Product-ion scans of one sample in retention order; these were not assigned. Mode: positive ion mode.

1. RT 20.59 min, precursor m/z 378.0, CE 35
ProductMz | 310.0
INTENSITY | 100

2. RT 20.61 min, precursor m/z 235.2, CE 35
ProductMz | 86.1
INTENSITY | 100

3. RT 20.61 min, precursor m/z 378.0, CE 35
ProductMz | 309.9
INTENSITY | 100

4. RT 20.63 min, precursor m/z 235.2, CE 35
ProductMz | 86.1
INTENSITY | 100

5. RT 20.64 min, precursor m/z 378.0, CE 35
ProductMz | 310.0
INTENSITY | 100

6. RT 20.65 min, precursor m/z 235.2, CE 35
ProductMz | 86.1
INTENSITY | 100

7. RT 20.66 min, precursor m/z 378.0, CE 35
ProductMz | 310.0
INTENSITY | 100

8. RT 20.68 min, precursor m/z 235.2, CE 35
ProductMz | 86.2
INTENSITY | 100

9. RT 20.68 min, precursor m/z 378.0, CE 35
ProductMz | 310.0
INTENSITY | 100

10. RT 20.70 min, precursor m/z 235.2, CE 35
ProductMz | 86.1
INTENSITY | 100

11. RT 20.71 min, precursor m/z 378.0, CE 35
ProductMz | 310.0
INTENSITY | 100

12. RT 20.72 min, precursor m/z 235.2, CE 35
ProductMz | 86.1
INTENSITY | 100

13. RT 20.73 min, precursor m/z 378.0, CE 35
ProductMz | 310.0
INTENSITY | 100

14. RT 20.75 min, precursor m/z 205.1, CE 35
ProductMz | 188.1
INTENSITY | 100

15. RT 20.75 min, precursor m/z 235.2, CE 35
ProductMz | 86.1
INTENSITY | 100

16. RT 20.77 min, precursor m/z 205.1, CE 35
ProductMz | 188.1
INTENSITY | 100

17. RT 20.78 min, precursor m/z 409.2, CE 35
ProductMz | 146.1 | 188.2 | 205.0
INTENSITY | 4 | 38 | 100

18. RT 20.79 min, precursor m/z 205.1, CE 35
ProductMz | 188.1
INTENSITY | 100

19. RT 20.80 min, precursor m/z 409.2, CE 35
ProductMz | 146.1 | 188.1 | 205.1
INTENSITY | 4 | 37 | 100

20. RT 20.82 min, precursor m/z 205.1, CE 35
ProductMz | 188.1
INTENSITY | 100

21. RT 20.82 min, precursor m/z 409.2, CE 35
ProductMz | 146.1 | 188.1 | 205.1
INTENSITY | 4 | 37 | 100

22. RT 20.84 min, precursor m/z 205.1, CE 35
ProductMz | 188.1
INTENSITY | 100

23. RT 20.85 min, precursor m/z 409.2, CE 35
ProductMz | 146.2 | 188.1 | 205.1
INTENSITY | 4 | 37 | 100

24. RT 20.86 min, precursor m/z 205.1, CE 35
ProductMz | 188.1
INTENSITY | 100

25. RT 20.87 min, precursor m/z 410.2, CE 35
ProductMz | 146.1 | 188.1 | 189.1 | 205.1 | 206.1 | 341.9
INTENSITY | 5 | 37 | 34 | 99 | 100 | 9

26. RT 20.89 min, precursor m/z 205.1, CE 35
ProductMz | 188.1
INTENSITY | 100

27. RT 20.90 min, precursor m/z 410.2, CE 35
ProductMz | 146.1 | 188.1 | 189.1 | 205.1 | 206.2 | 341.9
INTENSITY | 4 | 40 | 32 | 100 | 92 | 12

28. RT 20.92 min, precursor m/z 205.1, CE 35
ProductMz | 188.1
INTENSITY | 100

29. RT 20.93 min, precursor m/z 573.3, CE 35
ProductMz | 188.1 | 205.1 | 393.2 | 405.1 | 411.2 | 529.1 | 555.2
INTENSITY | 55 | 100 | 5 | 3 | 4 | 11 | 5

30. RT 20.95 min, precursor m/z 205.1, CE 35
ProductMz | 188.1
INTENSITY | 100

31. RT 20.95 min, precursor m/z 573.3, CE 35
ProductMz | 188.2 | 205.1 | 393.3 | 411.2 | 529.2 | 555.1
INTENSITY | 46 | 100 | 11 | 4 | 15 | 4

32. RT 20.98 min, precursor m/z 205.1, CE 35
ProductMz | 188.1
INTENSITY | 100

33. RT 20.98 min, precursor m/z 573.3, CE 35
ProductMz | 188.1 | 205.1 | 393.2 | 529.1 | 555.1
INTENSITY | 53 | 100 | 5 | 8 | 4

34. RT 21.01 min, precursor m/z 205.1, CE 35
ProductMz | 188.1
INTENSITY | 100

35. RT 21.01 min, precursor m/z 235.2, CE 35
ProductMz | 86.1
INTENSITY | 100

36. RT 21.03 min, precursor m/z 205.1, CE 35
ProductMz | 188.1
INTENSITY | 100

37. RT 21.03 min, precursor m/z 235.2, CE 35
ProductMz | 86.1
INTENSITY | 100

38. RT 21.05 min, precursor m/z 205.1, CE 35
ProductMz | 188.1
INTENSITY | 100

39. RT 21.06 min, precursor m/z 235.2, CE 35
ProductMz | 86.1
INTENSITY | 100

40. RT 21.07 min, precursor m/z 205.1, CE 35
ProductMz | 188.1
INTENSITY | 100

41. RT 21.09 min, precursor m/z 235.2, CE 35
ProductMz | 86.1
INTENSITY | 100

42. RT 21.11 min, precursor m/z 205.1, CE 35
ProductMz | 188.1
INTENSITY | 100

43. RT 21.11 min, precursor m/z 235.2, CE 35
ProductMz | 86.1
INTENSITY | 100

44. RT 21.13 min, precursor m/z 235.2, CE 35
ProductMz | 86.1
INTENSITY | 100

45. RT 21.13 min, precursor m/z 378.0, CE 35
ProductMz | 310.0
INTENSITY | 100

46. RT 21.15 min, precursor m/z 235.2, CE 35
ProductMz | 86.1
INTENSITY | 100

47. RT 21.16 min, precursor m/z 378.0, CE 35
ProductMz | 309.9
INTENSITY | 100

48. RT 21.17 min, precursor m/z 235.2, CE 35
ProductMz | 86.1
INTENSITY | 100

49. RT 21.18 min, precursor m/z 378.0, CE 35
ProductMz | 310.0
INTENSITY | 100

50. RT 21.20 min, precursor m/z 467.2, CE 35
ProductMz | 287.1 | 305.2
INTENSITY | 11 | 100

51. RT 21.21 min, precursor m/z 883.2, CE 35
ProductMz | 287.2 | 407.1 | 409.2 | 425.0 | 427.1 | 437.1 | 449.2 | 551.2 | 575.0 | 579.1 | 592.9 | 713.0 | 715.1 | 731.0
INTENSITY | 19 | 44 | 15 | 47 | 17 | 15 | 16 | 17 | 16 | 33 | 100 | 21 | 20 | 20

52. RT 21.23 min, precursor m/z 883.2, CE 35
ProductMz | 287.2 | 407.1 | 409.1 | 425.1 | 427.1 | 449.1 | 551.1 | 575.2 | 579.1 | 592.9 | 697.2 | 713.0 | 715.0 | 731.1
INTENSITY | 18 | 47 | 16 | 52 | 18 | 16 | 16 | 15 | 32 | 100 | 15 | 23 | 18 | 15

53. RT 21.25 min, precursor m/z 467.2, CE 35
ProductMz | 287.2 | 305.1
INTENSITY | 10 | 100

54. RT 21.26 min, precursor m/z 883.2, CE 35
ProductMz | 287.1 | 407.1 | 409.1 | 425.1 | 427.0 | 437.0 | 449.2 | 551.1 | 575.1 | 579.0 | 592.9 | 713.2 | 715.1 | 731.1
INTENSITY | 20 | 39 | 14 | 50 | 19 | 17 | 16 | 15 | 13 | 34 | 100 | 22 | 21 | 20

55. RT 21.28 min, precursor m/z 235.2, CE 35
ProductMz | 86.1
INTENSITY | 100

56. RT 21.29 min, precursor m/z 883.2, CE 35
ProductMz | 287.2 | 407.2 | 409.1 | 413.0 | 425.1 | 427.1 | 449.1 | 551.1 | 575.1 | 579.0 | 592.9 | 713.1 | 715.2 | 731.0
INTENSITY | 22 | 48 | 18 | 16 | 52 | 18 | 17 | 20 | 18 | 33 | 100 | 26 | 21 | 21

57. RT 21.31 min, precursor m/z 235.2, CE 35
ProductMz | 86.1
INTENSITY | 100

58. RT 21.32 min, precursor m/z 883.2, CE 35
ProductMz | 287.2 | 407.1 | 409.2 | 425.0 | 427.1 | 449.1 | 551.0 | 575.1 | 579.1 | 593.0 | 697.2 | 713.1 | 715.0 | 731.1
INTENSITY | 20 | 45 | 16 | 51 | 18 | 17 | 14 | 16 | 37 | 100 | 15 | 27 | 21 | 18

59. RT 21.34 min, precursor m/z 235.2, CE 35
ProductMz | 86.1
INTENSITY | 100

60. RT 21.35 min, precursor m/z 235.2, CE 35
ProductMz | 86.2
INTENSITY | 100

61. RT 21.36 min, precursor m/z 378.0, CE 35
ProductMz | 310.0
INTENSITY | 100

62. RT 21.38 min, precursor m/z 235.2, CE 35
ProductMz | 86.1
INTENSITY | 100

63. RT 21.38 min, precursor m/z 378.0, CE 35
ProductMz | 310.0
INTENSITY | 100

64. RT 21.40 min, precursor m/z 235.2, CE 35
ProductMz | 86.1
INTENSITY | 100

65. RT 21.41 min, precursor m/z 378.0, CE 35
ProductMz | 310.0
INTENSITY | 100

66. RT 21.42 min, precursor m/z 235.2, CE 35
ProductMz | 86.1
INTENSITY | 100

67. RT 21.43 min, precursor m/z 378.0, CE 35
ProductMz | 310.0
INTENSITY | 100

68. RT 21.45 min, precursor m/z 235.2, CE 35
ProductMz | 86.1
INTENSITY | 100

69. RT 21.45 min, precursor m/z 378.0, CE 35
ProductMz | 310.0
INTENSITY | 100

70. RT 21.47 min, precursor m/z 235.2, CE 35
ProductMz | 86.1
INTENSITY | 100

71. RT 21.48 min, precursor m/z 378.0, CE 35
ProductMz | 310.0
INTENSITY | 100

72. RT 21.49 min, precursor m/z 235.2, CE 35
ProductMz | 86.1
INTENSITY | 100

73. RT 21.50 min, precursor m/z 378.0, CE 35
ProductMz | 310.0
INTENSITY | 100

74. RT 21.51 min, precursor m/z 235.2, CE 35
ProductMz | 86.1
INTENSITY | 100

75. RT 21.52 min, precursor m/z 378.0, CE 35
ProductMz | 310.0
INTENSITY | 100

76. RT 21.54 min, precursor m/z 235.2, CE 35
ProductMz | 86.1
INTENSITY | 100

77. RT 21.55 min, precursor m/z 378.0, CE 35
ProductMz | 310.0
INTENSITY | 100

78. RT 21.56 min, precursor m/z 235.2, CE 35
ProductMz | 86.1
INTENSITY | 100

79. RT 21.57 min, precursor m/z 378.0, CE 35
ProductMz | 310.0
INTENSITY | 100

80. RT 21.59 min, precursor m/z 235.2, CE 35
ProductMz | 86.1
INTENSITY | 100

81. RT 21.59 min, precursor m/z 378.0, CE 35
ProductMz | 310.0
INTENSITY | 100

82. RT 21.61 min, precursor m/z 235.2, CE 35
ProductMz | 86.1
INTENSITY | 100

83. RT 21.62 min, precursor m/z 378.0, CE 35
ProductMz | 310.0
INTENSITY | 100

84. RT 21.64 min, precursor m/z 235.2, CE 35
ProductMz | 86.1
INTENSITY | 100

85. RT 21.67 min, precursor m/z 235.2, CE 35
ProductMz | 86.1
INTENSITY | 100

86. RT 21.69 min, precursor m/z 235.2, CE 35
ProductMz | 86.1
INTENSITY | 100

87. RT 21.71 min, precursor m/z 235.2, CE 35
ProductMz | 86.1
INTENSITY | 100

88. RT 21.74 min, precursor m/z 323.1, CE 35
ProductMz | 161.1 | 185.0 | 203.1 | 305.2
INTENSITY | 11 | 100 | 60 | 3

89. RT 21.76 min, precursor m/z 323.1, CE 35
ProductMz | 161.1 | 185.1 | 203.0
INTENSITY | 11 | 100 | 58

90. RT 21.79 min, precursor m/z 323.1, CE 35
ProductMz | 161.1 | 185.1 | 203.1 | 305.1
INTENSITY | 11 | 100 | 59 | 3

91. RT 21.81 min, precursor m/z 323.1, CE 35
ProductMz | 161.0 | 185.0 | 203.1
INTENSITY | 10 | 100 | 58

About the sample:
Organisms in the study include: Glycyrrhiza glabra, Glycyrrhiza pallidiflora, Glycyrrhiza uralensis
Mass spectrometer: LTQ-FT (Thermo Fisher Scientific)
Run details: isolate: KDRI2022_SE34_GG0001; tissue: leaf; organism: Glycyrrhiza glabra
Title: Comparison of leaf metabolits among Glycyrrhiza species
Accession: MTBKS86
